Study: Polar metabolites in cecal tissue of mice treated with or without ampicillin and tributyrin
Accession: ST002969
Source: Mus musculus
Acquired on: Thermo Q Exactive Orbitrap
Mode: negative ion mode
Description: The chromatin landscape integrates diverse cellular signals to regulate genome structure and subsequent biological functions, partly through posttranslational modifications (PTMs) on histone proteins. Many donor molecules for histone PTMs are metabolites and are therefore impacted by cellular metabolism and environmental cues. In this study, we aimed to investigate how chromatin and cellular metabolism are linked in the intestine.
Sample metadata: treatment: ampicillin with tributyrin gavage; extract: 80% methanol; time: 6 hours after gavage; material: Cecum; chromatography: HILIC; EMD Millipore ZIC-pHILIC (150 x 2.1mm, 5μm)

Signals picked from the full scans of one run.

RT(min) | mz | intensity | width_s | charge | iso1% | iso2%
7.24 | 533.187 | 7.5e5 | 13 | 1 | 23 | 4
7.27 | 134.047 | 1.3e7 | 19 | 1 | 6 | -
7.27 | 266.089 | 1.5e6 | 17 | 1 | 10 | -
7.42 | 137.036 | 1.1e6 | 22 | 1 | 6 | -
7.45 | 112.052 | 2.2e6 | 19 | 1 | 4 | -
7.45 | 288.619 | 6.5e5 | 15 | 2 | 31 | -
7.46 | 578.247 | 6.8e5 | 17 | 1 | 31 | 8
7.51 | 164.986 | 8.5e5 | 24 | - | - | -
7.55 | 469.101 | 1.2e6 | 64 | 1 | 18 | 4
7.58 | 269.045 | 4.8e6 | 15 | 1 | 15 | 1
7.64 | 220.101 | 8.0e6 | 17 | 1 | 9 | 5
7.86 | 103.040 | 7.3e5 | 29 | 1 | 5 | -
7.89 | 73.029 | 1.1e6 | 30 | - | - | -
7.89 | 110.976 | 6.6e5 | 28 | - | - | -
7.99 | 61.988 | 1.2e6 | 64 | - | - | -
8.02 | 82.954 | 1.5e6 | 23 | - | - | -
8.02 | 495.118 | 1.1e6 | 15 | 1 | 19 | 4
8.02 | 487.133 | 9.9e5 | 13 | 1 | 20 | -
8.05 | 243.062 | 1.1e7 | 17 | 1 | 11 | 1
8.05 | 111.020 | 1.1e7 | 19 | 1 | 5 | -
8.05 | 289.068 | 2.3e6 | 17 | 1 | 10 | 2
8.11 | 162.023 | 6.3e5 | 23 | 1 | 5 | -
8.12 | 443.076 | 9.3e5 | 27 | 1 | 18 | 4
8.15 | 676.338 | 1.5e6 | 25 | 1 | 38 | 10
8.27 | 87.009 | 1.7e6 | 27 | - | - | -
8.34 | 135.031 | 2.1e7 | 17 | 1 | 6 | -
8.37 | 592.226 | 7.2e5 | 19 | 1 | 31 | 8
8.43 | 253.051 | 2.5e6 | 17 | 1 | 16 | 2
8.43 | 115.004 | 1.5e6 | 61 | - | - | -
8.46 | 71.014 | 7.1e5 | 108 | 1 | 4 | -
8.72 | 459.094 | 7.9e5 | 17 | 1 | 24 | 5
8.85 | 677.303 | 1.1e6 | 36 | 2 | 70 | -
8.88 | 445.078 | 3.5e6 | 19 | 1 | 23 | 4
8.88 | 654.301 | 6.1e5 | 38 | 2 | 67 | -
9.09 | 191.020 | 4.8e6 | 134 | 1 | 7 | 1
9.16 | 164.072 | 1.2e7 | 15 | 1 | 9 | -
9.16 | 129.019 | 5.4e6 | 179 | - | - | -
9.16 | 174.099 | 2.2e6 | 17 | - | - | -
9.25 | 130.051 | 5.9e5 | 8 | 1 | 6 | -
9.28 | 59.014 | 7.9e5 | 41 | - | - | -
9.31 | 88.040 | 7.4e5 | 93 | - | - | -
9.35 | 218.103 | 3.2e6 | 23 | 1 | 10 | 1
9.35 | 130.051 | 6.2e5 | 13 | - | - | -
9.38 | 166.018 | 3.2e6 | 24 | 1 | 5 | 5
9.44 | 130.087 | 1.9e7 | 19 | 1 | 7 | -
9.44 | 137.104 | 1.6e6 | 17 | - | - | -
9.56 | 296.617 | 2.4e6 | 20 | 2 | 31 | -
9.57 | 594.242 | 4.9e6 | 20 | 1 | 31 | 8
9.62 | 103.040 | 3.3e6 | 28 | - | - | -
9.66 | 267.073 | 1.7e7 | 15 | 1 | 10 | 1
9.66 | 135.031 | 1.8e6 | 17 | 1 | 5 | -
9.66 | 535.155 | 1.4e6 | 15 | 1 | 24 | 5
9.84 | 61.988 | 4.2e7 | 45 | 1 | 0 | -
9.84 | 254.015 | 2.1e6 | 43 | 1 | 7 | -
9.84 | 236.005 | 8.5e5 | 47 | - | - | -
10.03 | 178.018 | 6.2e5 | 23 | 1 | 7 | -
10.09 | 128.035 | 7.0e5 | 23 | - | - | -
10.16 | 462.192 | 2.7e6 | 34 | 1 | 22 | 3
10.19 | 89.052 | 6.5e5 | 9 | - | - | -
10.19 | 188.045 | 6.1e5 | 24 | - | - | -
10.22 | 160.061 | 1.3e6 | 22 | 1 | 7 | -
10.25 | 89.025 | 2.9e8 | 28 | 1 | 3 | 1
10.25 | 186.046 | 2.3e6 | 24 | - | - | -
10.28 | 187.042 | 8.7e6 | 24 | - | - | -
10.28 | 72.992 | 6.0e5 | 19 | - | - | -
10.31 | 91.004 | 1.2e6 | 11 | - | - | -
10.31 | 242.078 | 1.1e6 | 17 | 1 | 13 | -
10.44 | 469.123 | 6.4e5 | 21 | 1 | 22 | 7
10.50 | 656.298 | 6.7e5 | 28 | 2 | 69 | -
10.53 | 199.038 | 2.1e7 | 17 | 1 | 6 | 1
10.53 | 148.044 | 9.1e6 | 17 | 1 | 6 | 4
10.53 | 106.041 | 3.3e6 | 9 | 1 | 4 | -
10.53 | 154.058 | 1.1e6 | 17 | - | - | -
10.53 | 391.065 | 9.8e5 | 19 | 1 | 14 | -
10.53 | 107.036 | 8.3e5 | 9 | - | - | -
10.53 | 83.025 | 7.4e5 | 9 | - | - | -
10.56 | 203.083 | 2.6e6 | 17 | 1 | 13 | -
10.69 | 151.026 | 1.2e7 | 19 | 1 | 6 | -
10.69 | 443.193 | 8.4e5 | 21 | 1 | 24 | 4
11.07 | 151.061 | 2.5e6 | 15 | 1 | 6 | 1
11.10 | 116.072 | 1.2e7 | 15 | 1 | 5 | -
11.10 | 114.056 | 5.5e6 | 11 | 1 | 5 | -
11.10 | 194.103 | 5.1e6 | 10 | 1 | 7 | 1
11.10 | 122.086 | 6.6e5 | 15 | - | - | -
11.23 | 152.002 | 1.8e6 | 29 | 1 | 4 | -
11.26 | 128.010 | 7.6e6 | 21 | 1 | 3 | 2
11.26 | 163.061 | 9.0e5 | 21 | 1 | 8 | -
11.26 | 193.072 | 8.2e5 | 17 | 1 | 8 | -
11.29 | 239.077 | 3.1e6 | 21 | 1 | 9 | 2
11.29 | 282.084 | 9.1e5 | 17 | 1 | 12 | -
11.55 | 128.035 | 1.0e7 | 15 | 1 | 6 | 1
11.55 | 134.049 | 6.1e5 | 15 | - | - | -
11.58 | 155.010 | 2.0e6 | 15 | 1 | 7 | -
11.58 | 206.103 | 1.4e6 | 15 | 1 | 9 | -
11.58 | 146.082 | 9.1e5 | 15 | 1 | 7 | -
11.58 | 308.099 | 7.0e5 | 13 | 1 | 15 | -
11.61 | 111.020 | 4.2e6 | 143 | 1 | 5 | 11
11.65 | 367.105 | 9.3e5 | 17 | 1 | 13 | 3
11.65 | 71.014 | 6.8e5 | 33 | 1 | 3 | -
11.77 | 146.046 | 3.1e6 | 13 | 1 | 6 | -
11.77 | 61.988 | 1.8e6 | 98 | - | - | -
11.77 | 158.979 | 1.1e6 | 21 | 1 | 3 | 14
11.84 | 157.037 | 1.4e6 | 21 | 1 | 4 | 1
11.87 | 119.035 | 6.8e5 | 15 | 1 | 4 | -
11.93 | 189.040 | 5.5e6 | 13 | 1 | 8 | 1
11.93 | 165.034 | 6.2e5 | 19 | 1 | 5 | 4
11.97 | 124.991 | 6.8e6 | 13 | 1 | 2 | 4
12.00 | 179.056 | 1.5e6 | 23 | 1 | 7 | -
12.09 | 75.009 | 7.1e5 | 64 | - | - | -
12.16 | 181.072 | 1.4e7 | 23 | 1 | 7 | 1
12.16 | 371.136 | 3.0e6 | 19 | 1 | 14 | 3
12.16 | 180.067 | 2.8e6 | 15 | - | - | -
12.16 | 221.067 | 1.7e6 | 19 | 1 | 9 | 1
12.16 | 227.077 | 8.2e5 | 27 | - | - | -
12.16 | 322.123 | 8.0e5 | 19 | 1 | 17 | 5
12.16 | 370.140 | 7.3e5 | 19 | - | - | -
12.32 | 339.110 | 8.8e5 | 29 | - | - | -
12.38 | 149.046 | 1.3e7 | 29 | 1 | 5 | 1
12.42 | 112.986 | 7.8e5 | 104 | - | - | -
12.61 | 209.067 | 1.2e6 | 16 | 1 | 8 | 2
12.68 | 152.996 | 1.4e6 | 16 | 1 | 3 | 1
12.81 | 187.098 | 8.4e5 | 15 | 1 | 9 | -
12.87 | 106.041 | 8.9e5 | 8 | - | - | -
12.93 | 105.019 | 2.7e6 | 17 | 1 | 3 | 1
12.99 | 179.056 | 7.3e6 | 19 | 1 | 6 | 1
13.02 | 302.101 | 1.6e7 | 15 | 1 | 10 | 2
13.02 | 164.039 | 6.4e5 | 13 | - | - | -
13.03 | 559.204 | 1.1e6 | 15 | 1 | 20 | 5
13.06 | 242.080 | 5.1e6 | 15 | 1 | 8 | -
13.06 | 165.040 | 4.7e6 | 15 | 1 | 5 | 1
13.15 | 209.067 | 2.7e6 | 13 | 1 | 7 | 1
13.15 | 387.165 | 1.3e6 | 15 | 1 | 14 | 2
13.18 | 88.041 | 5.9e7 | 17 | 1 | 0 | -
13.18 | 130.062 | 2.3e7 | 17 | 1 | 4 | 1
13.21 | 89.044 | 2.0e6 | 17 | 1 | 12 | -
13.21 | 130.051 | 9.8e5 | 19 | 1 | 7 | -
13.28 | 586.096 | 7.5e5 | 15 | 1 | 20 | 4
13.34 | 290.088 | 2.5e6 | 15 | 1 | 12 | 2
13.34 | 207.051 | 6.9e5 | 19 | - | - | -
13.43 | 118.051 | 3.4e7 | 15 | 1 | 4 | 1
13.43 | 138.020 | 2.1e6 | 17 | 1 | 6 | -
13.43 | 74.025 | 1.9e6 | 13 | - | - | -
13.43 | 72.009 | 1.0e6 | 15 | 1 | 2 | -
13.43 | 287.052 | 9.0e5 | 15 | 1 | 13 | -
13.43 | 142.999 | 7.3e5 | 17 | - | - | -
13.46 | 163.025 | 4.9e6 | 13 | 1 | 5 | -
13.46 | 103.004 | 3.0e6 | 13 | 1 | 3 | 1
13.46 | 123.062 | 1.1e6 | 15 | - | - | -
13.47 | 474.184 | 9.0e5 | 10 | 1 | 19 | 4
13.49 | 177.040 | 1.0e6 | 15 | 1 | 7 | -
13.49 | 257.043 | 6.9e5 | 13 | 1 | 7 | 3
13.53 | 191.056 | 1.9e7 | 17 | 1 | 7 | 1
13.53 | 165.040 | 5.4e6 | 15 | 1 | 5 | 1
13.53 | 547.189 | 9.2e5 | 11 | 1 | 22 | 6
13.59 | 154.062 | 5.0e6 | 27 | 1 | 7 | 1
13.59 | 401.130 | 1.0e6 | 15 | 1 | 16 | -
13.59 | 78.919 | 9.2e5 | 19 | - | - | -
13.62 | 245.043 | 4.6e6 | 15 | 1 | 6 | 2
13.62 | 80.917 | 1.1e6 | 19 | - | - | -
13.65 | 279.053 | 6.8e5 | 11 | 1 | 9 | -
13.68 | 135.030 | 1.2e7 | 21 | - | - | -
13.68 | 197.808 | 3.3e6 | 8 | - | - | -
13.68 | 195.811 | 2.5e6 | 8 | - | - | -
13.68 | 199.805 | 1.7e6 | 8 | - | - | -
13.68 | 323.079 | 7.3e5 | 15 | 1 | 12 | -
13.72 | 59.014 | 7.2e5 | 11 | - | - | -
13.78 | 174.829 | 1.8e6 | 11 | - | - | -
13.78 | 335.050 | 6.5e5 | 9 | 1 | 12 | -
13.81 | 179.056 | 3.7e7 | 13 | 1 | 7 | 1
13.81 | 167.021 | 1.8e7 | 11 | 1 | 5 | 1
13.81 | 170.833 | 7.8e6 | 11 | 1 | 5 | 58
13.81 | 168.836 | 5.1e6 | 11 | - | - | -
13.81 | 161.046 | 6.8e5 | 23 | - | - | -
13.84 | 96.970 | 1.2e7 | 25 | 1 | 1 | 39
13.84 | 236.078 | 2.1e6 | 11 | 1 | 10 | -
13.84 | 85.030 | 9.4e5 | 19 | 1 | 5 | -
13.84 | 71.014 | 9.0e5 | 21 | - | - | -
13.84 | 283.030 | 9.0e5 | 11 | 1 | 6 | -
13.84 | 377.086 | 8.4e5 | 13 | 1 | 15 | 33
13.84 | 320.092 | 8.4e5 | 13 | 1 | 13 | -
13.84 | 57.034 | 5.9e5 | 19 | - | - | -
13.87 | 191.020 | 3.9e6 | 57 | 1 | 7 | -
13.87 | 147.030 | 2.6e6 | 15 | 1 | 7 | -
13.87 | 87.009 | 1.8e6 | 21 | 1 | 5 | -
13.87 | 59.014 | 9.4e5 | 9 | - | - | -
13.87 | 205.052 | 9.2e5 | 13 | 1 | 9 | -
13.88 | 466.124 | 1.4e6 | 13 | 1 | 13 | 4
13.91 | 226.996 | 1.1e7 | 19 | 1 | 7 | 35
13.91 | 125.001 | 4.0e6 | 11 | - | - | -
13.91 | 173.009 | 2.8e6 | 19 | 1 | 8 | -
13.91 | 78.959 | 1.8e6 | 11 | - | - | -
13.91 | 99.009 | 1.6e6 | 19 | - | - | -
13.91 | 117.019 | 1.0e6 | 21 | - | - | -
13.91 | 80.975 | 9.2e5 | 19 | - | - | -
13.91 | 142.999 | 8.9e5 | 21 | - | - | -
13.91 | 391.101 | 8.4e5 | 26 | 1 | 19 | 38
13.91 | 162.839 | 7.8e5 | 26 | - | - | -
13.91 | 226.012 | 7.4e5 | 21 | - | - | -
13.91 | 292.036 | 6.0e5 | 9 | - | - | -
13.94 | 145.014 | 3.4e6 | 23 | 1 | 6 | -
13.94 | 208.986 | 1.7e6 | 23 | 1 | 6 | 36
13.94 | 308.099 | 1.2e6 | 13 | 1 | 16 | -
13.94 | 305.045 | 1.2e6 | 22 | 1 | 8 | 4
13.94 | 106.041 | 1.2e6 | 6 | - | - | -
13.94 | 165.019 | 9.5e5 | 53 | - | - | -
13.94 | 128.010 | 8.4e5 | 8 | - | - | -
14.01 | 480.140 | 1.8e6 | 15 | 1 | 17 | 2
14.03 | 160.842 | 8.2e5 | 26 | - | - | -
14.09 | 124.007 | 2.8e8 | 19 | 1 | 2 | 5
14.09 | 249.022 | 1.7e7 | 17 | 1 | 5 | 9
14.09 | 79.957 | 4.2e6 | 17 | - | - | -
14.09 | 125.007 | 2.2e6 | 20 | - | - | -
14.10 | 499.052 | 5.7e6 | 13 | 1 | 12 | 16
14.10 | 624.066 | 2.0e6 | 13 | 1 | 15 | 22
14.10 | 749.081 | 1.4e6 | 13 | 1 | 20 | 30
14.10 | 572.080 | 1.3e6 | 15 | 1 | 18 | 4
14.10 | 543.042 | 8.0e5 | 13 | 1 | 14 | 17
14.10 | 874.096 | 7.0e5 | 19 | 1 | 30 | -
14.12 | 145.062 | 1.3e7 | 17 | 1 | 5 | -
14.12 | 167.997 | 1.3e6 | 17 | - | - | -
14.15 | 125.004 | 1.2e6 | 19 | - | - | -
14.15 | 72.994 | 6.5e5 | 15 | - | - | -
14.28 | 106.041 | 1.1e6 | 8 | - | - | -
14.37 | 165.040 | 6.0e6 | 13 | 1 | 5 | 1
14.40 | 262.057 | 6.1e5 | 32 | 1 | 12 | -
14.44 | 74.025 | 1.4e6 | 32 | 1 | 3 | -
14.44 | 173.009 | 8.8e5 | 23 | 1 | 8 | -
14.44 | 525.035 | 1.3e6 | 15 | 1 | 24 | 4
14.47 | 131.046 | 5.0e6 | 13 | 1 | 5 | 1
14.47 | 113.036 | 7.9e5 | 13 | 1 | 4 | 15
14.66 | 664.118 | 4.6e6 | 15 | 1 | 24 | 5
14.66 | 462.093 | 8.1e5 | 16 | 1 | 17 | 4
14.69 | 195.051 | 1.5e7 | 18 | 1 | 7 | 1
14.69 | 399.095 | 1.9e6 | 13 | 1 | 13 | 4
14.69 | 662.102 | 6.7e6 | 16 | 1 | 25 | -
14.69 | 540.054 | 6.4e6 | 16 | 1 | 18 | 4
14.72 | 214.049 | 1.2e7 | 16 | 1 | 5 | 1
14.75 | 104.035 | 1.5e7 | 20 | 1 | 3 | 6
14.75 | 561.112 | 7.4e5 | 13 | 1 | 18 | 4
14.77 | 346.056 | 3.5e6 | 14 | 1 | 11 | 2
14.77 | 174.088 | 3.2e6 | 16 | 1 | 7 | -
14.77 | 379.069 | 2.4e6 | 24 | 1 | 12 | 3
14.77 | 131.083 | 1.7e6 | 16 | 1 | 6 | -
14.77 | 378.073 | 6.2e5 | 24 | - | - | -
14.78 | 766.108 | 1.7e6 | 16 | 1 | 28 | 9
14.80 | 174.017 | 7.3e5 | 26 | - | - | -
14.81 | 461.152 | 1.5e6 | 16 | 1 | 17 | 5
14.81 | 522.088 | 8.1e5 | 13 | 1 | 19 | 4
14.90 | 375.038 | 7.8e5 | 18 | - | - | -
14.90 | 653.140 | 9.5e5 | 11 | 1 | 26 | 7
14.93 | 175.025 | 6.1e7 | 17 | 1 | 7 | 1
14.93 | 359.043 | 6.1e6 | 15 | 1 | 13 | 3
14.93 | 115.004 | 2.1e6 | 17 | 1 | 5 | -
14.93 | 201.021 | 1.9e6 | 15 | 1 | 7 | -
14.93 | 358.047 | 1.7e6 | 15 | - | - | -
14.93 | 99.009 | 6.8e5 | 48 | 1 | 6 | -
14.99 | 106.041 | 6.4e5 | 6 | - | - | -
15.02 | 306.076 | 4.4e7 | 17 | 1 | 10 | 5
15.03 | 613.161 | 1.5e6 | 13 | 1 | 27 | -
15.15 | 441.106 | 9.5e5 | 17 | 1 | 17 | -
15.17 | 228.064 | 4.1e6 | 19 | 1 | 6 | -
15.17 | 168.043 | 3.0e6 | 17 | 1 | 5 | -
15.17 | 267.072 | 8.2e5 | 19 | 1 | 12 | -
15.17 | 106.041 | 6.6e5 | 7 | - | - | -
15.21 | 545.154 | 7.2e5 | 13 | 1 | 20 | 6
15.24 | 110.985 | 2.8e6 | 17 | 1 | 1 | -
15.24 | 78.959 | 2.1e6 | 15 | - | - | -
15.24 | 257.078 | 9.2e5 | 13 | 1 | 11 | -
15.30 | 262.057 | 2.4e6 | 15 | 1 | 10 | 2
15.33 | 146.046 | 1.0e8 | 15 | 1 | 6 | 1
15.33 | 128.035 | 9.6e6 | 18 | 1 | 5 | 1
15.33 | 102.056 | 3.4e6 | 15 | 1 | 5 | -
15.33 | 152.060 | 9.4e5 | 15 | - | - | -
15.33 | 488.163 | 6.5e5 | 15 | 1 | 18 | 5
15.36 | 188.056 | 2.3e6 | 15 | 1 | 7 | -
15.36 | 161.046 | 8.3e5 | 17 | - | - | -
15.39 | 261.073 | 6.2e5 | 15 | 1 | 13 | -
15.42 | 147.030 | 3.5e6 | 48 | 1 | 6 | -
15.42 | 191.020 | 2.9e6 | 53 | 1 | 7 | -
15.42 | 129.019 | 2.7e6 | 46 | 1 | 7 | -
15.42 | 87.009 | 1.9e6 | 48 | 1 | 4 | -
15.42 | 243.062 | 1.5e6 | 13 | 1 | 9 | -
15.42 | 111.009 | 6.0e5 | 20 | 1 | 7 | -
15.45 | 207.051 | 6.9e5 | 16 | 1 | 10 | -
15.46 | 650.216 | 3.9e6 | 11 | 1 | 25 | 7
15.51 | 179.056 | 1.7e6 | 18 | 1 | 8 | -
15.52 | 525.035 | 8.2e5 | 18 | 1 | 23 | -
15.54 | 225.062 | 7.1e6 | 20 | 1 | 8 | -
15.55 | 529.158 | 8.4e5 | 22 | 1 | 23 | 6
15.58 | 549.167 | 2.0e7 | 16 | 1 | 21 | 5
15.58 | 503.162 | 9.2e6 | 16 | 1 | 21 | 5
15.58 | 636.200 | 7.9e6 | 13 | 1 | 25 | 7
15.58 | 695.189 | 1.5e6 | 18 | 1 | 28 | 8
15.60 | 132.030 | 3.4e7 | 16 | 1 | 4 | 1
15.60 | 88.041 | 2.1e6 | 18 | 1 | 3 | -
15.60 | 106.041 | 9.3e5 | 7 | - | - | -
15.60 | 240.051 | 7.0e5 | 14 | 1 | 11 | -
15.63 | 273.008 | 6.0e6 | 18 | 1 | 11 | 5
15.63 | 137.041 | 9.2e5 | 16 | - | - | -
15.63 | 115.004 | 6.8e5 | 18 | 1 | 6 | -
15.66 | 563.183 | 7.6e5 | 20 | 1 | 23 | 7
15.66 | 533.106 | 6.1e5 | 14 | 1 | 19 | 5
15.69 | 174.041 | 1.1e7 | 14 | 1 | 7 | 1
15.75 | 675.176 | 1.6e6 | 11 | 1 | 24 | 7
15.79 | 455.085 | 7.8e5 | 31 | 1 | 16 | 4
15.84 | 171.006 | 9.6e6 | 15 | 1 | 3 | -
15.84 | 343.020 | 1.1e6 | 11 | 1 | 8 | 7
15.91 | 173.009 | 8.4e5 | 17 | 1 | 7 | -
15.91 | 495.043 | 1.3e6 | 11 | 1 | 14 | 5
15.94 | 558.065 | 1.4e6 | 17 | 1 | 18 | 4
15.97 | 323.029 | 1.2e6 | 13 | 1 | 11 | 2
16.00 | 426.022 | 1.2e6 | 17 | 1 | 12 | 3
16.06 | 112.040 | 7.3e5 | 9 | - | - | -
16.07 | 603.159 | 1.0e6 | 17 | 1 | 22 | 7
16.10 | 168.991 | 7.4e5 | 15 | 1 | 3 | -
16.13 | 224.023 | 1.3e6 | 17 | 1 | 7 | 4
16.13 | 259.013 | 9.3e5 | 28 | - | - | -
16.13 | 357.104 | 9.0e5 | 19 | 1 | 14 | 3
16.16 | 78.959 | 1.1e7 | 17 | - | - | -
16.16 | 210.029 | 1.1e7 | 15 | 1 | 4 | 1
16.16 | 96.970 | 7.4e6 | 15 | - | - | -
16.16 | 192.018 | 2.2e6 | 15 | 1 | 4 | -
16.16 | 120.981 | 6.4e5 | 15 | - | - | -
16.16 | 606.075 | 2.4e7 | 15 | 1 | 20 | 5
16.16 | 632.100 | 6.5e5 | 13 | 1 | 12 | 4
16.19 | 133.014 | 7.6e6 | 15 | 1 | 5 | 1
16.22 | 117.019 | 1.9e7 | 15 | 1 | 4 | 1
16.22 | 73.030 | 1.6e6 | 15 | 1 | 3 | -
16.22 | 613.140 | 3.7e6 | 17 | 1 | 24 | 7
16.22 | 448.113 | 1.0e6 | 34 | 1 | 17 | 2
16.25 | 242.997 | 1.5e6 | 18 | 1 | 10 | 5
16.28 | 112.040 | 1.8e6 | 20 | 1 | 6 | -
16.28 | 347.040 | 1.0e6 | 17 | 1 | 12 | 2
16.31 | 140.012 | 7.3e6 | 21 | 1 | 2 | 1
16.31 | 103.004 | 4.0e6 | 17 | 1 | 3 | 1
16.31 | 112.052 | 1.8e6 | 65 | - | - | -
16.31 | 59.014 | 1.2e6 | 19 | 1 | 2 | -
16.34 | 147.030 | 5.1e6 | 17 | 1 | 5 | -
16.35 | 711.221 | 9.8e5 | 19 | 1 | 30 | 9
16.44 | 193.035 | 1.6e6 | 15 | 1 | 6 | 1
16.50 | 135.030 | 1.8e6 | 93 | 1 | 5 | 1
16.56 | 229.012 | 1.2e6 | 21 | 1 | 5 | -
16.63 | 145.014 | 5.0e6 | 17 | 1 | 6 | 1
16.63 | 101.025 | 2.7e6 | 17 | 1 | 5 | -
16.69 | 96.970 | 6.1e7 | 18 | - | - | -
16.69 | 194.946 | 1.3e7 | 15 | - | - | -
16.69 | 78.959 | 1.2e7 | 18 | - | - | -
16.69 | 176.936 | 8.9e6 | 15 | - | - | -
16.69 | 254.982 | 3.6e6 | 24 | 1 | 8 | 4
16.69 | 292.923 | 1.2e6 | 13 | - | - | -
16.72 | 106.041 | 6.8e5 | 7 | - | - | -
16.73 | 601.139 | 1.2e6 | 16 | 1 | 20 | 6
16.75 | 259.022 | 1.0e6 | 18 | 1 | 9 | -
16.76 | 445.053 | 1.6e6 | 15 | 1 | 13 | 3
16.79 | 503.162 | 1.0e6 | 20 | 1 | 20 | -
16.82 | 541.030 | 7.6e5 | 20 | 1 | 25 | 6
16.82 | 861.169 | 6.8e5 | 23 | 1 | 27 | 12
16.85 | 763.192 | 8.2e6 | 20 | 1 | 28 | 8
16.90 | 168.991 | 8.5e5 | 16 | - | - | -
16.91 | 711.220 | 1.9e7 | 18 | 1 | 29 | 9
16.91 | 665.215 | 1.8e7 | 18 | 1 | 27 | 8
16.99 | 133.014 | 1.3e8 | 18 | 1 | 5 | 1
17.02 | 115.004 | 1.0e7 | 22 | 1 | 5 | -
17.02 | 71.014 | 1.9e6 | 22 | 1 | 5 | -
17.02 | 275.022 | 8.9e5 | 14 | 1 | 11 | -
17.15 | 505.988 | 8.6e6 | 17 | 1 | 12 | 3
17.18 | 535.037 | 1.3e6 | 17 | 1 | 16 | 4
17.23 | 124.007 | 9.2e5 | 7 | - | - | -
17.27 | 565.048 | 2.0e7 | 15 | 1 | 18 | 5
17.42 | 135.030 | 5.8e6 | 25 | 1 | 5 | 1
17.42 | 207.015 | 1.4e6 | 23 | 1 | 7 | 2
17.45 | 314.019 | 1.2e6 | 21 | 1 | 9 | 6
17.52 | 223.046 | 2.5e6 | 17 | 1 | 8 | 2
17.52 | 152.986 | 6.5e5 | 19 | 1 | 4 | 5
17.58 | 195.992 | 1.0e6 | 17 | 1 | 4 | 4
17.61 | 259.022 | 9.5e5 | 17 | 1 | 8 | 2
17.78 | 184.986 | 2.4e6 | 21 | 1 | 4 | 2
17.81 | 203.020 | 6.2e5 | 17 | 1 | 8 | -
17.81 | 827.269 | 6.8e5 | 17 | 1 | 33 | 11
17.84 | 209.030 | 5.5e6 | 23 | 1 | 7 | 2
17.91 | 535.085 | 4.0e6 | 17 | 2 | 40 | -
17.91 | 744.085 | 7.1e5 | 16 | 1 | 24 | 6
18.03 | 191.020 | 1.2e6 | 38 | 1 | 7 | 2
18.16 | 236.023 | 6.0e5 | 11 | 1 | 7 | 6
18.25 | 88.988 | 8.1e5 | 17 | - | - | -
18.26 | 611.145 | 2.6e7 | 15 | 1 | 25 | 10
18.28 | 305.069 | 1.9e6 | 17 | 2 | 23 | -
18.28 | 128.010 | 6.8e5 | 11 | - | - | -
18.29 | 469.204 | 2.2e6 | 11 | 1 | 21 | 4
18.32 | 649.101 | 3.1e6 | 15 | 1 | 26 | 18
18.34 | 173.009 | 3.6e6 | 15 | 1 | 7 | 1
18.34 | 129.019 | 2.3e6 | 19 | 1 | 6 | 1
18.34 | 111.009 | 6.1e5 | 17 | - | - | -
18.35 | 687.057 | 9.7e5 | 17 | 1 | 27 | 25
18.37 | 85.030 | 9.9e5 | 17 | - | - | -
18.38 | 725.013 | 6.8e5 | 15 | 1 | 29 | 31
18.50 | 96.960 | 4.4e6 | 15 | - | - | -
18.57 | 116.960 | 6.6e5 | 29 | - | - | -
18.60 | 95.986 | 8.3e5 | 29 | 1 | 3 | 7
18.60 | 111.009 | 8.1e5 | 10 | - | - | -
